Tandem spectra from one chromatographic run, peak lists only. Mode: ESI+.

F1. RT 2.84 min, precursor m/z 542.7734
255.2133 <0.344>
308.0800 <0.246>
310.7933 <0.284>
317.0856 <0.266>
329.0858 <0.331>
357.8380 <0.937>
358.1777 <1.000>
358.8394 <0.396>
377.8449 <0.423>
378.1808 <0.248>
414.3359 <0.961>
415.3414 <0.276>
416.3531 <0.650>
417.3504 <0.253>
456.3498 <0.255>
472.2139 <0.969>
472.7104 <0.428>
474.3574 <0.853>
475.3687 <0.223>
534.7745 <0.553>
535.2657 <0.699>
542.7687 <0.370>

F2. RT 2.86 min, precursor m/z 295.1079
85.0247 <0.043>
97.0260 <1.000>
99.0388 <0.031>
103.0375 <0.067>
109.0278 <0.067>
115.0389 <0.962>
117.0391 <0.020>
127.0394 <0.115>
133.0524 <0.245>
145.0467 <0.058>
153.0464 <0.032>
181.0510 <0.032>
241.0756 <0.029>

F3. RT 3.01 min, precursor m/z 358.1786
97.0242 <0.250>
98.9742 <0.362>
147.1193 <0.237>
161.1354 <0.531>
177.0077 <0.272>
191.0424 <0.511>
201.0077 <0.376>
219.0181 <1.000>
237.0309 <0.334>
242.0547 <0.761>
255.2119 <0.880>
256.2144 <0.364>
257.0596 <0.502>
261.0308 <0.917>
263.0619 <0.422>
273.2211 <0.870>
279.0396 <0.668>
308.0818 <0.422>
317.6914 <0.344>
318.1812 <0.244>
338.0849 <0.369>
345.0480 <0.309>

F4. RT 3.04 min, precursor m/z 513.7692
115.0376 <0.020>
127.0366 <0.025>
145.0538 <0.024>
149.1287 <0.012>
161.1344 <0.023>
216.0665 <0.012>
253.2007 <0.014>
255.2165 <0.066>
256.2242 <0.013>
261.0198 <0.012>
273.2229 <0.018>
398.3362 <0.012>
414.3390 <0.053>
416.3548 <0.316>
417.3559 <0.052>
442.2034 <0.070>
442.7015 <0.030>
447.7525 <0.015>
504.7660 <0.049>
505.2670 <0.027>
505.7515 <0.019>
513.7702 <1.000>

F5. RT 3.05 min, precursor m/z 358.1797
98.9727 <0.339>
105.0676 <0.188>
161.1343 <0.407>
177.0070 <0.316>
182.0382 <0.284>
191.0438 <0.215>
201.0098 <0.535>
207.0152 <0.241>
219.0195 <1.000>
221.0511 <0.183>
237.0297 <0.333>
242.0496 <0.529>
248.0616 <0.284>
255.2103 <0.552>
256.2159 <0.220>
257.0631 <0.237>
261.0264 <0.284>
263.0632 <0.625>
273.2228 <0.414>
279.0458 <0.446>
316.2615 <0.207>
329.0849 <0.230>

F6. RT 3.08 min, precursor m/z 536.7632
107.0843 <0.057>
111.0789 <0.060>
127.0390 <0.084>
145.0521 <0.087>
161.1325 <0.072>
255.2122 <0.229>
273.2190 <0.071>
310.1080 <0.062>
329.1146 <0.083>
416.3521 <0.066>
430.3663 <0.069>
457.2064 <0.272>
457.7113 <0.110>
470.7655 <0.058>
525.7703 <0.061>
526.7755 <0.218>
527.2767 <0.177>
527.7684 <0.108>
528.2623 <0.103>
528.7702 <0.079>
533.7604 <0.070>
534.7755 <1.000>

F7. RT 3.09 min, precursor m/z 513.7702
114.0889 <0.035>
115.0370 <0.023>
137.0584 <0.037>
145.0557 <0.036>
168.0719 <0.020>
273.2188 <0.024>
283.0992 <0.022>
295.1109 <0.027>
305.0741 <0.019>
321.1147 <0.021>
396.1178 <0.024>
402.4867 <0.020>
408.1159 <0.026>
414.3321 <0.036>
416.3549 <0.298>
417.3603 <0.057>
442.2090 <0.025>
442.7107 <0.029>
504.7681 <0.039>
505.2654 <0.048>
505.7603 <0.038>
513.7703 <1.000>

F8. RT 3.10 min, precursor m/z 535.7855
115.0392 <0.006>
161.1329 <0.006>
430.3690 <0.018>
431.3662 <0.008>
457.2077 <0.041>
457.7116 <0.014>
458.2093 <0.007>
469.7682 <0.005>
526.7763 <0.031>
527.2735 <0.040>
527.7688 <0.017>
528.2770 <0.006>
535.7819 <1.000>

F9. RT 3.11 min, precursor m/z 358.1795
97.0254 <0.489>
119.0161 <0.561>
147.1136 <0.360>
161.1344 <0.950>
167.0670 <0.453>
191.0429 <0.525>
201.0094 <0.942>
237.0352 <0.410>
242.0556 <0.547>
245.0502 <0.374>
248.0573 <0.482>
255.2136 <0.964>
256.2243 <0.511>
257.0594 <1.000>
263.0661 <0.662>
277.0910 <0.475>
279.0518 <0.410>
307.1067 <0.633>
315.0408 <0.388>
316.2664 <0.878>
317.0693 <0.367>
317.6861 <0.388>

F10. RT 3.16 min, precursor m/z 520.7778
97.0252 <0.018>
107.0844 <0.021>
137.0654 <0.022>
161.1299 <0.047>
225.0881 <0.021>
255.2126 <0.022>
256.2143 <0.017>
273.2335 <0.022>
275.2017 <0.033>
289.0497 <0.022>
365.1302 <0.020>
414.3312 <0.020>
416.3559 <0.353>
417.3558 <0.164>
418.3571 <0.028>
449.2101 <0.060>
449.7071 <0.023>
511.7715 <0.037>
512.2635 <0.053>
512.7614 <0.029>
519.2509 <0.017>
520.7729 <1.000>

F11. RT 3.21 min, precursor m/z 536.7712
145.0487 <0.027>
161.1373 <0.035>
255.2173 <0.025>
295.0954 <0.022>
297.1164 <0.025>
301.1089 <0.025>
392.1267 <0.031>
432.3403 <0.050>
433.3405 <0.026>
455.7298 <0.025>
457.2101 <0.115>
457.7115 <0.056>
467.1585 <0.025>
467.6571 <0.030>
485.1744 <0.029>
526.7665 <0.034>
527.2659 <0.023>
527.7668 <0.149>
528.2647 <0.084>
528.7763 <0.035>
534.7729 <0.029>
536.7722 <1.000>

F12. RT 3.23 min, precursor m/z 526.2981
114.0919 <0.106>
133.0985 <0.113>
145.0509 <0.190>
161.1354 <0.187>
255.2165 <0.120>
275.2049 <0.187>
329.0918 <0.095>
414.3403 <0.094>
416.3543 <0.648>
417.3541 <0.338>
447.7518 <0.077>
456.2090 <0.136>
457.2064 <1.000>
457.7110 <0.321>
458.2140 <0.149>
462.7576 <0.109>
499.2298 <0.101>
518.7583 <0.124>
519.2686 <0.077>
519.7733 <0.374>
520.2620 <0.407>
520.7623 <0.170>

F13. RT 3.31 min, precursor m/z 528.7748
126.1275 <0.007>
127.0350 <0.006>
161.1355 <0.007>
255.2132 <0.014>
416.3540 <0.027>
417.3577 <0.008>
457.2097 <0.050>
457.7126 <0.029>
458.2083 <0.005>
462.7498 <0.007>
519.7668 <0.031>
520.2617 <0.049>
520.7640 <0.012>
521.2668 <0.006>
528.7744 <1.000>

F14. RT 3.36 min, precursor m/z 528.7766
126.1338 <0.006>
135.1212 <0.006>
161.1340 <0.012>
255.2155 <0.013>
301.1081 <0.008>
416.3578 <0.029>
417.3549 <0.010>
456.2061 <0.008>
457.2047 <0.075>
457.7080 <0.032>
458.2046 <0.012>
519.7664 <0.034>
520.2638 <0.047>
520.7674 <0.020>
528.7749 <1.000>

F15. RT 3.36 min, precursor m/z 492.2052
121.0652 <0.156>
137.0634 <0.186>
162.0657 <0.087>
201.0554 <0.255>
247.0736 <0.110>
265.0903 <0.218>
277.0928 <0.190>
279.1000 <0.107>
290.0566 <0.209>
293.0825 <0.248>
294.0898 <0.115>
295.0959 <0.193>
305.0842 <0.828>
306.0846 <0.240>
307.0977 <0.342>
308.0956 <0.087>
322.0760 <0.122>
325.1129 <1.000>
326.1083 <0.125>
337.1088 <0.356>
338.1125 <0.102>
462.1819 <0.238>

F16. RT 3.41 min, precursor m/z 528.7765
95.0851 <0.005>
124.1118 <0.011>
126.1302 <0.010>
127.0413 <0.006>
145.0542 <0.008>
161.1320 <0.012>
255.2152 <0.020>
416.3530 <0.025>
417.3658 <0.009>
447.7343 <0.007>
456.1969 <0.011>
456.7236 <0.009>
457.2098 <0.063>
457.7089 <0.025>
499.7175 <0.005>
500.2206 <0.006>
519.7696 <0.041>
520.2632 <0.038>
520.7634 <0.020>
521.2653 <0.006>
527.1662 <0.006>
528.7740 <1.000>

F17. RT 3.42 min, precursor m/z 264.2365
115.0554 <0.047>
121.0995 <0.114>
124.0834 <0.069>
203.1452 <0.325>
204.1521 <0.088>
219.1758 <1.000>
220.1805 <0.363>

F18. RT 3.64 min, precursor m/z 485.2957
137.0628 <0.102>
156.0931 <0.054>
167.0734 <0.098>
209.1464 <0.080>
225.1693 <0.058>
227.1351 <0.065>
251.1862 <0.074>
266.1797 <0.059>
271.1192 <0.050>
319.2459 <0.113>
320.2418 <0.050>
337.2568 <0.312>
338.2526 <0.065>
351.1584 <0.046>
358.2162 <0.048>
370.1326 <0.085>
412.2852 <1.000>
413.2828 <0.237>
430.2957 <0.256>
431.2998 <0.148>
470.2939 <0.058>
483.2689 <0.139>

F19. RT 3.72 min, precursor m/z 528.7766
109.0647 <0.013>
115.0423 <0.011>
121.0979 <0.011>
165.1287 <0.010>
259.0768 <0.011>
271.0945 <0.009>
328.0953 <0.011>
340.1077 <0.011>
360.7131 <0.009>
416.3452 <0.019>
417.3656 <0.011>
421.8466 <0.009>
441.1381 <0.011>
447.7296 <0.015>
457.2100 <0.078>
457.7152 <0.035>
458.2003 <0.025>
479.1297 <0.015>
519.7738 <0.030>
520.2670 <0.046>
520.7733 <0.019>
528.7739 <1.000>

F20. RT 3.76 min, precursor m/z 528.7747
124.1091 <0.009>
137.0602 <0.013>
145.0525 <0.009>
161.1298 <0.009>
271.0843 <0.007>
287.0453 <0.008>
308.0998 <0.008>
329.0870 <0.010>
396.1444 <0.007>
416.3499 <0.019>
457.2080 <0.054>
457.7071 <0.021>
458.2137 <0.018>
462.7521 <0.007>
463.2544 <0.008>
464.2143 <0.007>
479.1193 <0.010>
498.5789 <0.008>
519.7590 <0.025>
520.2653 <0.026>
520.7823 <0.015>
528.7750 <1.000>

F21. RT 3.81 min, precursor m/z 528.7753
96.0761 <0.008>
153.1251 <0.009>
255.2080 <0.010>
301.1127 <0.008>
304.0734 <0.007>
367.1337 <0.008>
413.0035 <0.008>
416.3591 <0.018>
457.2077 <0.088>
457.7108 <0.035>
458.2071 <0.019>
458.7011 <0.008>
462.7629 <0.012>
476.2092 <0.008>
479.1390 <0.009>
501.2292 <0.007>
518.7587 <0.008>
519.7722 <0.042>
520.2700 <0.055>
520.7556 <0.027>
521.4227 <0.008>
528.7740 <1.000>

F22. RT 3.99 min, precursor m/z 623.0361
245.9433 <0.074>
274.9350 <0.100>
287.9490 <0.070>
289.9591 <0.068>
291.9457 <0.063>
309.9521 <0.103>
329.9608 <0.085>
331.9548 <0.278>
351.9656 <0.130>
352.9580 <0.067>
371.9781 <0.076>
393.9730 <0.219>
413.9824 <0.153>
415.9774 <0.189>
455.9921 <0.139>
457.9909 <0.066>
475.9991 <0.210>
477.9934 <0.433>
540.0080 <1.000>
541.0149 <0.157>
558.0176 <0.217>
623.0366 <0.657>

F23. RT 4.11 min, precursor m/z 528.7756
97.0241 <0.010>
126.1227 <0.009>
149.1286 <0.013>
161.1286 <0.018>
255.2129 <0.012>
275.2076 <0.008>
328.0838 <0.010>
365.1091 <0.010>
380.8788 <0.009>
405.2803 <0.009>
416.3517 <0.010>
417.3586 <0.012>
435.2536 <0.009>
457.2114 <0.070>
457.7162 <0.042>
458.2167 <0.010>
483.7263 <0.009>
513.7657 <0.009>
519.7680 <0.030>
520.2678 <0.033>
520.7780 <0.011>
528.7753 <1.000>

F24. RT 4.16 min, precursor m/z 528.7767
97.0241 <0.015>
117.0702 <0.010>
124.1047 <0.010>
125.1223 <0.012>
145.0450 <0.033>
147.1146 <0.012>
161.1343 <0.012>
229.1464 <0.009>
255.2091 <0.012>
275.2032 <0.011>
416.3582 <0.022>
457.2086 <0.066>
457.7143 <0.038>
458.2107 <0.012>
459.2024 <0.010>
462.7474 <0.011>
485.2182 <0.014>
499.7460 <0.012>
519.7697 <0.022>
520.2686 <0.034>
520.7644 <0.019>
528.7740 <1.000>

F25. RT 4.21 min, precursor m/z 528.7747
97.0219 <0.019>
119.0164 <0.010>
145.0465 <0.010>
147.1145 <0.010>
161.1334 <0.018>
181.0422 <0.008>
255.2188 <0.014>
329.0909 <0.009>
381.0528 <0.011>
416.3566 <0.029>
417.3528 <0.014>
447.7542 <0.008>
456.6828 <0.011>
457.2071 <0.045>
457.7035 <0.023>
458.2098 <0.014>
462.7474 <0.011>
464.2059 <0.014>
519.7635 <0.024>
520.2625 <0.046>
520.7709 <0.015>
528.7729 <1.000>

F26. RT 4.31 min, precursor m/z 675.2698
497.1816 <0.065>
498.1871 <0.038>
555.1956 <0.020>
556.2003 <0.039>
557.2011 <0.056>
558.1987 <0.021>
571.2214 <0.027>
573.2084 <0.021>
613.2190 <0.019>
616.2177 <0.023>
617.2286 <0.040>
643.2377 <0.233>
644.2469 <0.426>
645.2505 <0.276>
646.2489 <0.108>
647.2464 <0.035>
657.2565 <0.201>
658.2525 <0.102>
659.2547 <0.066>
660.2448 <0.056>
661.2410 <0.029>
675.2637 <1.000>

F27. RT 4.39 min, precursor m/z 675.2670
133.1257 <0.074>
169.0259 <0.082>
303.1035 <0.074>
357.1501 <0.073>
365.1186 <0.143>
439.5059 <0.073>
457.1918 <0.074>
497.1864 <0.139>
498.1851 <0.082>
499.1946 <0.074>
542.1929 <0.088>
556.2004 <0.086>
557.2016 <0.113>
643.2360 <0.221>
644.2462 <0.380>
645.2407 <0.147>
646.2452 <0.111>
657.2603 <0.153>
658.2391 <0.124>
659.2633 <0.097>
673.3025 <0.084>
675.2643 <1.000>

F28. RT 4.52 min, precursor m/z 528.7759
115.0371 <0.016>
145.0992 <0.022>
161.1369 <0.049>
255.2055 <0.022>
279.2461 <0.013>
357.3782 <0.012>
377.2659 <0.012>
398.4170 <0.012>
416.3486 <0.031>
420.0796 <0.015>
456.1929 <0.015>
457.2057 <0.183>
457.7185 <0.033>
462.7915 <0.012>
519.7722 <0.038>
520.2574 <0.051>
520.7612 <0.027>
520.9118 <0.016>
528.7752 <1.000>

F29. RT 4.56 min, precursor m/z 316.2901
91.0539 <0.060>
93.0689 <0.173>
95.0803 <0.124>
96.0738 <0.055>
107.0707 <0.071>
122.0981 <0.046>
123.1131 <0.055>
135.1167 <0.159>
137.0913 <0.078>
250.2538 <0.142>
251.2397 <0.100>
252.2571 <0.124>
262.2533 <0.221>
263.2495 <0.104>
268.2610 <0.068>
280.2632 <1.000>
281.2708 <0.108>
298.2750 <0.901>
316.2886 <0.159>

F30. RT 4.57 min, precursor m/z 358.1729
98.9727 <0.182>
110.9777 <0.139>
119.0147 <0.134>
131.0009 <0.199>
147.0307 <0.110>
149.0147 <0.203>
156.0370 <0.386>
158.9972 <0.148>
167.0235 <0.234>
171.0056 <0.117>
177.0103 <0.156>
196.1138 <0.136>
219.0240 <0.253>
228.0598 <0.539>
237.0606 <0.116>
261.0283 <0.135>
277.1417 <1.000>
279.0396 <0.111>
293.0547 <0.411>
311.0638 <0.224>
317.1827 <0.312>
335.1887 <0.362>

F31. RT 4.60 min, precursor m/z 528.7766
97.0214 <0.021>
119.0835 <0.062>
126.1219 <0.025>
133.0588 <0.015>
191.0303 <0.016>
200.0416 <0.015>
255.2188 <0.021>
277.1458 <0.031>
304.9726 <0.018>
358.1730 <0.064>
358.6752 <0.015>
367.1724 <0.020>
380.1179 <0.017>
416.3756 <0.023>
457.2052 <0.093>
457.7087 <0.036>
458.2302 <0.017>
462.7622 <0.020>
519.7599 <0.040>
520.2572 <0.039>
520.7692 <0.024>
528.7738 <1.000>

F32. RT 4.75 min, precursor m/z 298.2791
91.0518 <0.096>
94.0650 <0.077>
95.0817 <0.045>
105.0726 <0.064>
122.0987 <0.049>
132.0538 <0.065>
133.0989 <0.053>
227.1872 <0.064>
234.2141 <0.083>
250.2525 <0.429>
251.1418 <0.045>
251.2581 <0.151>
252.2644 <0.056>
260.2369 <0.059>
262.2561 <0.196>
280.2667 <1.000>
281.2683 <0.223>

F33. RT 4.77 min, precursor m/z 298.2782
91.0565 <0.046>
94.0616 <0.044>
105.0708 <0.219>
107.0865 <0.103>
250.2556 <0.191>
252.2593 <0.061>
260.2404 <0.046>
262.2521 <0.109>
280.2669 <1.000>
281.2689 <0.245>

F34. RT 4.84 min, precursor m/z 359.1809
95.0858 <0.165>
98.9715 <0.152>
112.9877 <0.178>
131.0007 <0.442>
149.0132 <0.428>
156.0384 <0.724>
157.0435 <0.130>
158.9991 <0.226>
167.0262 <0.142>
171.0009 <0.178>
203.0244 <0.219>
219.0320 <0.163>
228.0605 <0.601>
233.0348 <0.198>
237.0641 <0.209>
261.0272 <0.177>
278.1488 <0.999>
279.0413 <0.137>
293.0536 <0.393>
311.0649 <0.567>
337.2044 <0.567>
359.1757 <1.000>

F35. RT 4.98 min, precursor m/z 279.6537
98.9812 <0.149>
104.1049 <0.402>
112.9893 <0.333>
118.9207 <0.237>
125.0000 <0.981>
131.0007 <0.231>
136.9345 <0.430>
139.0302 <0.207>
146.9963 <0.157>
154.9425 <0.226>
162.9479 <0.215>
167.0297 <0.198>
172.9561 <0.248>
180.9589 <0.405>
181.0299 <0.193>
184.0757 <1.000>
186.0862 <0.182>
190.9616 <0.482>
192.9573 <0.248>
198.9691 <0.416>
216.9804 <0.278>
240.1029 <0.639>

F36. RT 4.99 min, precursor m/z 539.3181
146.9825 <0.025>
184.0753 <0.027>
185.0456 <0.011>
203.0533 <0.013>
240.1051 <0.016>
280.1536 <0.012>
317.1855 <0.012>
335.1936 <0.017>
337.2766 <0.109>
338.2748 <0.010>
359.2568 <0.017>
483.2488 <0.182>
484.2469 <0.017>
536.8123 <0.027>
537.3037 <1.000>
539.3137 <0.054>

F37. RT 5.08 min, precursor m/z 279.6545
112.9919 <0.662>
125.0008 <1.000>
136.9303 <0.608>
167.0186 <0.392>
184.0771 <0.567>
190.0542 <0.500>
190.9686 <0.338>
210.9660 <0.378>
216.9790 <0.581>
240.1082 <0.392>
261.1444 <0.703>

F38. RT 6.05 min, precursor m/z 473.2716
119.0858 <0.316>
134.9807 <0.276>
152.9908 <0.259>
339.2894 <1.000>
340.2913 <0.397>
453.2351 <0.172>
455.2094 <0.149>
461.7225 <0.213>

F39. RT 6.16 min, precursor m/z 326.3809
186.2227 <0.184>
326.3832 <1.000>

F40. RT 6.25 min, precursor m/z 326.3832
186.2206 <0.147>
326.3787 <1.000>

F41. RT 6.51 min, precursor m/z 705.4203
99.0417 <0.024>
109.0993 <0.024>
131.0816 <0.021>
161.1311 <0.020>
203.0565 <0.024>
243.0864 <0.026>
262.2363 <0.033>
263.2330 <0.032>
331.2167 <0.025>
337.2754 <0.077>
338.2937 <0.021>
374.3158 <0.020>
403.1983 <0.021>
425.1782 <0.304>
426.1731 <0.024>
499.3293 <0.029>
521.3094 <0.188>
522.3134 <0.116>
573.5014 <0.036>
575.5031 <0.048>
595.4753 <0.036>
705.4178 <1.000>

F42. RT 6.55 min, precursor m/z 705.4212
119.0901 <0.044>
121.0977 <0.045>
161.1309 <0.045>
223.1507 <0.038>
233.1512 <0.037>
239.2281 <0.039>
240.1261 <0.037>
337.2792 <0.033>
349.2380 <0.029>
425.1804 <0.330>
426.1835 <0.070>
500.3199 <0.027>
521.3135 <0.160>
522.3013 <0.089>
523.3079 <0.033>
573.4839 <0.047>
575.5008 <0.100>
576.5087 <0.028>
577.5105 <0.028>
595.4697 <0.038>
597.4982 <0.047>
705.4142 <1.000>

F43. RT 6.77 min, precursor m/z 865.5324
301.0888 <0.220>
313.2740 <0.110>
373.1131 <0.108>
413.1782 <0.087>
415.1538 <0.146>
425.1758 <0.332>
426.1821 <0.099>
465.2027 <0.109>
495.2115 <0.089>
497.2066 <0.104>
535.3000 <0.091>
553.2908 <0.136>
608.3140 <0.100>
625.3199 <0.302>
637.3178 <0.110>
649.3177 <1.000>
650.3224 <0.372>
719.3996 <0.177>
737.4006 <0.267>
738.4001 <0.086>
759.4325 <0.093>
777.4380 <0.201>

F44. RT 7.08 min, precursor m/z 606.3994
380.1453 <0.082>
491.3564 <0.072>
492.3830 <0.055>
493.3885 <0.086>
495.4045 <0.068>
497.3806 <0.068>
511.4077 <0.064>
603.4363 <0.577>
604.4372 <0.160>
606.3987 <1.000>

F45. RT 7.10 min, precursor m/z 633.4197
93.0680 <0.082>
107.0847 <0.084>
109.1006 <0.073>
111.0802 <0.064>
113.0003 <0.139>
121.1029 <0.059>
123.1167 <0.052>
147.1200 <0.090>
149.1317 <0.078>
169.0274 <0.156>
241.1821 <0.101>
242.1837 <0.054>
245.2257 <0.047>
259.1932 <0.053>
263.2377 <0.124>
322.2446 <0.047>
337.2734 <0.234>
338.2751 <0.056>
521.1125 <0.047>
521.4202 <1.000>
522.4229 <0.521>
523.4203 <0.070>

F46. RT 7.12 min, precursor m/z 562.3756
177.1018 <0.035>
283.2671 <0.047>
333.2439 <0.058>
453.3601 <0.057>
467.3749 <0.072>
530.8251 <0.046>
559.4157 <0.266>
560.4268 <0.122>
562.3725 <1.000>

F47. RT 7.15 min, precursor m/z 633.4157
93.1226 <0.076>
97.1242 <0.037>
105.1327 <0.085>
111.1441 <0.033>
113.0687 <0.138>
125.1199 <0.039>
169.1259 <0.088>
251.2577 <0.046>
277.3468 <0.033>
408.4078 <0.049>
449.6564 <0.049>
464.5429 <0.051>
519.7032 <0.042>
520.6059 <0.042>
521.7355 <1.000>
522.7385 <0.469>
523.7420 <0.095>
533.6975 <0.050>
538.2980 <0.044>
572.7294 <0.048>
574.7410 <0.043>
631.7934 <0.071>

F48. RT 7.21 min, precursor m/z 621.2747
270.1041 <0.069>
332.1563 <0.125>
350.1818 <0.061>
394.2137 <0.139>
414.2316 <0.078>
416.2256 <0.127>
446.4772 <0.063>
456.2648 <0.080>
476.2834 <0.153>
478.2778 <0.159>
487.5097 <0.086>
533.5764 <0.327>
534.5743 <0.083>
540.3323 <0.362>
541.3234 <0.064>
558.3557 <0.206>
561.5875 <1.000>
562.5947 <0.360>
563.5951 <0.108>
593.6353 <0.399>
594.6398 <0.188>
595.6406 <0.071>

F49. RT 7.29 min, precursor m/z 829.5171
335.2652 <0.079>
425.1877 <0.102>
465.2158 <0.119>
505.2410 <0.113>
519.2969 <0.677>
520.2932 <0.186>
551.2755 <0.142>
591.3209 <0.186>
633.3563 <0.092>
701.4240 <0.213>
702.4283 <0.093>
703.4026 <0.742>
704.4114 <0.272>
705.4122 <0.120>
743.4337 <0.875>
744.4404 <0.402>
745.4406 <0.116>
783.4665 <1.000>
784.4722 <0.373>
785.4762 <0.169>
811.4992 <0.238>
829.5065 <0.268>

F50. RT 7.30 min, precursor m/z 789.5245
91.0530 <0.156>
93.0663 <0.107>
95.0841 <0.134>
105.0670 <0.149>
107.0838 <0.162>
109.0995 <0.135>
119.0831 <0.101>
147.1184 <0.111>
184.0766 <0.106>
257.1907 <0.145>
261.2262 <0.115>
269.1786 <0.174>
275.2004 <0.246>
299.1582 <0.145>
313.2662 <0.147>
335.2616 <1.000>
336.2617 <0.195>
349.2382 <0.121>
529.3868 <0.123>
569.4205 <0.125>
609.4496 <0.137>
627.4654 <0.117>

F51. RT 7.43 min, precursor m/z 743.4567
109.0954 <0.075>
121.0993 <0.051>
125.0570 <0.061>
137.0604 <0.682>
161.1005 <0.102>
169.0249 <0.069>
203.1795 <0.053>
221.1937 <0.065>
231.1758 <0.222>
249.1861 <0.331>
250.1861 <0.089>
260.2384 <0.057>
277.1818 <1.000>
278.1885 <0.249>
295.1923 <0.080>
308.2925 <0.064>
337.2701 <0.118>
351.2192 <0.071>
431.3167 <0.075>
613.4452 <0.301>
614.4462 <0.143>
615.4401 <0.092>

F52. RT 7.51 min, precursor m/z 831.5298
243.0840 <0.118>
301.0927 <0.193>
313.2728 <0.171>
335.2588 <0.104>
371.1726 <0.146>
373.1094 <0.125>
385.1862 <0.092>
413.1833 <0.104>
465.2061 <0.144>
507.4004 <0.128>
519.2963 <0.525>
520.2956 <0.198>
553.3043 <0.122>
591.3132 <0.194>
592.3154 <0.108>
605.3357 <0.108>
647.3837 <0.168>
743.4354 <1.000>
744.4348 <0.519>
745.4513 <0.111>
813.5129 <0.112>
831.5241 <0.259>

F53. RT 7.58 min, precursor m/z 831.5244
301.0942 <0.194>
313.2792 <0.394>
315.1075 <0.204>
413.2146 <0.197>
507.4052 <0.583>
508.3969 <0.211>
519.2900 <0.209>
521.3084 <0.817>
522.3088 <0.260>
593.3343 <0.390>
594.3325 <0.193>
649.3901 <0.203>
703.4108 <0.743>
704.4245 <0.336>
705.4216 <0.557>
706.4189 <0.212>
745.4489 <1.000>
746.4510 <0.457>
785.4807 <0.984>
786.4900 <0.524>
813.5033 <0.243>
831.5244 <0.297>

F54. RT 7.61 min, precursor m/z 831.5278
243.0855 <0.112>
313.2743 <0.129>
425.1823 <0.135>
507.4052 <0.125>
521.3102 <0.407>
522.3085 <0.106>
551.2797 <0.076>
593.3240 <0.092>
703.4052 <0.165>
704.4161 <0.089>
705.4170 <1.000>
706.4208 <0.394>
707.4244 <0.099>
745.4511 <0.365>
746.4528 <0.149>
785.4814 <0.472>
786.4883 <0.232>
787.4781 <0.111>
813.5150 <0.101>
814.5176 <0.082>
829.5068 <0.075>
831.5174 <0.255>

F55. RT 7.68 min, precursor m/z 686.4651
95.0839 <0.058>
112.9986 <0.042>
123.1184 <0.053>
135.1194 <0.033>
147.1190 <0.032>
169.0270 <0.160>
239.2438 <0.052>
261.2277 <0.049>
262.2349 <0.055>
313.2775 <0.144>
317.2499 <0.081>
335.2605 <0.055>
337.2728 <0.059>
391.1157 <0.061>
407.2578 <0.047>
409.1197 <0.074>
573.4868 <0.934>
574.4916 <0.424>
575.5027 <1.000>
576.5015 <0.413>
577.5139 <0.174>
686.4575 <0.217>

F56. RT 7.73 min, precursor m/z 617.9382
109.0993 <0.335>
122.0960 <0.330>
133.0894 <0.352>
145.0981 <0.297>
147.1113 <0.280>
169.0260 <0.291>
287.1682 <0.275>
321.2377 <0.286>
333.2429 <0.401>
335.2600 <0.588>
337.2717 <0.467>
338.2886 <0.335>
505.3709 <0.500>
506.3828 <0.368>
507.3964 <0.917>
508.3973 <0.346>
539.9965 <0.610>
596.4600 <0.291>
613.3394 <0.319>
613.4678 <0.346>
614.4921 <0.961>
615.4856 <1.000>

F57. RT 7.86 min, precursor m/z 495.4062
111.1132 <0.099>
123.0840 <0.100>
125.0586 <0.206>
127.0775 <0.095>
137.0907 <0.091>
139.0756 <1.000>
177.0895 <0.167>
301.2906 <0.130>
319.3031 <0.371>
320.3011 <0.117>
347.3333 <0.627>
373.3120 <0.224>
389.3782 <0.116>
399.3594 <0.109>
403.3570 <0.101>
417.3731 <0.784>
418.3730 <0.255>
427.3612 <0.119>
445.3659 <0.936>
446.3716 <0.259>
477.3932 <0.649>
478.4005 <0.181>

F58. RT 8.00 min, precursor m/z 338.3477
91.0529 <0.218>
93.0684 <0.336>
95.0831 <0.606>
97.0975 <0.508>
100.0740 <0.530>
107.0849 <0.509>
109.1007 <0.440>
111.0821 <0.411>
114.0923 <0.386>
121.1011 <0.483>
123.1163 <0.147>
125.0970 <0.369>
128.1115 <0.155>
135.1163 <0.340>
149.1339 <0.172>
268.2666 <0.125>
296.3290 <0.324>
303.3067 <0.875>
304.3120 <0.298>
320.3328 <0.141>
321.3168 <1.000>
322.3226 <0.261>

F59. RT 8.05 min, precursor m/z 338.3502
91.0504 <0.156>
93.0674 <0.146>
95.0826 <0.428>
97.0963 <0.508>
100.0751 <0.360>
107.0850 <0.645>
109.0988 <0.194>
114.0906 <0.314>
121.1014 <0.296>
125.0976 <0.193>
135.1170 <0.455>
139.1145 <0.117>
247.2413 <0.142>
268.2678 <0.134>
282.2860 <0.142>
296.3328 <0.486>
297.3268 <0.132>
303.3095 <0.919>
304.3085 <0.198>
320.3320 <0.141>
321.3185 <1.000>
322.3189 <0.199>

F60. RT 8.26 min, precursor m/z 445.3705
91.0528 <0.100>
93.0696 <0.111>
105.0625 <0.107>
107.0871 <0.119>
109.0935 <0.164>
121.0990 <0.173>
123.1087 <0.186>
135.1137 <0.118>
137.0623 <0.227>
139.0759 <1.000>
151.0782 <0.111>
165.0813 <0.089>
166.0578 <0.108>
171.1213 <0.103>
173.1033 <0.090>
189.1277 <0.132>
203.1128 <0.087>
289.2939 <0.116>
307.3024 <0.387>
308.3044 <0.107>
417.3719 <0.584>
418.3768 <0.151>

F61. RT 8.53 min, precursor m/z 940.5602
497.1852 <0.024>
524.1675 <0.035>
556.2003 <1.000>
557.2029 <0.519>
558.2006 <0.256>
559.2033 <0.051>
569.2114 <0.031>
571.2057 <0.027>
574.2120 <0.140>
575.2175 <0.039>
576.2217 <0.036>
587.2225 <0.064>
588.2112 <0.026>
597.1874 <0.054>
629.2286 <0.310>
630.2307 <0.197>
631.2374 <0.090>
632.2341 <0.035>
661.2560 <0.029>
662.2502 <0.034>
937.5884 <0.040>
938.5969 <0.034>

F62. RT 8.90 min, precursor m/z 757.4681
98.9785 <0.072>
111.0435 <0.086>
119.0863 <0.104>
123.1122 <0.062>
124.9995 <0.053>
137.0622 <0.771>
184.0800 <0.293>
185.0877 <0.101>
203.1115 <0.108>
203.1829 <0.055>
213.1641 <0.051>
231.1792 <0.141>
232.1763 <0.108>
249.1880 <0.130>
277.1815 <1.000>
278.1889 <0.138>
295.1873 <0.122>
595.4874 <0.065>
613.4453 <0.353>
614.4382 <0.148>
645.4640 <0.125>
646.4731 <0.086>

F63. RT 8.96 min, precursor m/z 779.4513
91.0507 <0.036>
137.0568 <0.043>
149.1202 <0.041>
195.1586 <0.036>
277.1788 <0.111>
311.2054 <0.040>
319.1988 <0.041>
331.2167 <0.071>
343.1503 <0.035>
349.1909 <0.049>
499.1966 <0.054>
635.4298 <0.101>
663.4141 <0.032>
665.4445 <0.046>
667.4503 <1.000>
668.4541 <0.421>
669.4610 <0.120>
685.4625 <0.096>
775.5334 <0.049>
776.5254 <0.030>
777.5412 <0.071>
779.4593 <0.069>

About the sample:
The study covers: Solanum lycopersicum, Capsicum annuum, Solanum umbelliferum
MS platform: micrOTOF-Q II
Preparation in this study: Tissue extracted in 2:2:1 ethyl acetate:methanol:water with bead beating, dried, resuspended in 9:1 methanol:water; Agilent 1290 UHPLC, C18 Kinetex column, Bruker QTOF ESI positive, DDA.
Study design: Untargeted LC-MS/MS metabolomics of dissected aerial tissues of nightshade plants (tomato, pepper, bluewitch nightshade) to map metabolite distribution across plant parts for 3D ion maps. Tissue types such as leaf, stem, flower and fruit are compared.
Extract: ethyl acetate:methanol:water 2:2:1
Material: stem
Data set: 3D Nightshades MTQ
Keywords: Plant, Metabolomics, Untargeted Metabolomics, GNPS, Nightshade
